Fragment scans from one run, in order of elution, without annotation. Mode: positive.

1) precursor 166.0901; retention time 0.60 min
84.957   22, 95.050   10, 103.051   8, 118.992   10, 120.042   6, 120.080   100, 122.094   7, 124.086   6, 125.989   11, 131.050   7, 143.998   9, 147.114   9, 150.041   6

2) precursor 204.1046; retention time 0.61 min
84.963   9, 86.093   8, 98.058   9, 121.065   14, 130.046   7, 131.026   7, 144.063   6, 154.122   10, 158.095   8, 175.031   13, 187.098   11, 189.029   7, 193.147   8, 204.104   100

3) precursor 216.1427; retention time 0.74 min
95.087   30, 116.068   100, 124.077   58, 128.986   20, 131.949   15, 132.101   16, 141.056   21, 150.942   22, 168.918   17, 170.083   25, 172.116   26, 187.072   20, 197.079   15, 199.039   24

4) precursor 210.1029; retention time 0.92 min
77.063   6, 87.042   21, 89.059   70, 103.037   58, 103.077   9, 133.091   22, 134.095   11, 154.073   6, 163.096   100, 164.097   24, 167.060   8, 191.090   16, 195.094   9, 195.126   43

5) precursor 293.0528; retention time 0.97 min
171.136   7, 177.045   17, 195.056   8, 203.054   7, 207.055   7, 221.067   22, 235.098   6, 247.051   35, 249.056   8, 255.860   8, 265.059   100, 266.041   6, 274.042   6, 291.084   11

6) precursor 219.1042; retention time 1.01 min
90.055   4, 91.053   5, 101.002   6, 131.083   7, 141.070   7, 150.943   5, 172.133   4, 175.043   5, 182.078   5, 204.045   7, 217.105   100

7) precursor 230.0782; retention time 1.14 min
107.083   48, 129.067   84, 131.051   57, 168.994   48, 176.033   100, 183.145   68, 185.091   52, 193.113   57, 206.926   64, 211.074   43, 213.956   52, 215.095   64, 220.931   68, 227.109   73

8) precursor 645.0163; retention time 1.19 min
211.065   51, 337.814   63, 355.266   53, 394.101   80, 410.966   53, 523.863   92, 536.445   57, 543.248   49, 545.141   61, 563.035   59, 587.583   57, 593.145   92, 598.260   55, 645.008   100

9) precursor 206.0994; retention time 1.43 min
81.031   6, 87.080   4, 118.067   10, 132.081   7, 143.073   5, 144.074   7, 146.060   64, 159.096   9, 170.054   15, 176.980   5, 188.017   6, 188.070   100, 189.075   20, 206.099   11

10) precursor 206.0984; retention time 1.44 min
85.098   2, 115.053   5, 117.057   2, 117.071   2, 118.064   16, 132.082   6, 144.078   15, 145.082   3, 146.058   41, 147.063   3, 159.096   13, 170.060   4, 188.070   100, 189.072   26

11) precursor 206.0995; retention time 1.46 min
117.059   4, 118.065   6, 118.085   4, 132.083   3, 143.073   3, 144.078   10, 146.060   36, 155.060   3, 157.036   3, 159.093   11, 170.059   10, 188.069   100, 189.073   14, 206.098   7

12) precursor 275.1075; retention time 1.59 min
87.042   12, 118.088   9, 133.062   10, 205.006   6, 215.097   11, 217.113   9, 259.113   8, 262.074   8, 273.137   7, 275.111   100

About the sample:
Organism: Homo sapiens
Mass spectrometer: maXis
Study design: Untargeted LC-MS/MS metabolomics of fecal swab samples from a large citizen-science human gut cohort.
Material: feces
Extract: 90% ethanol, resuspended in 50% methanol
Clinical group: unhealthy (not otherwise specified)
Data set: AmericanGut3K dataset
MassIVE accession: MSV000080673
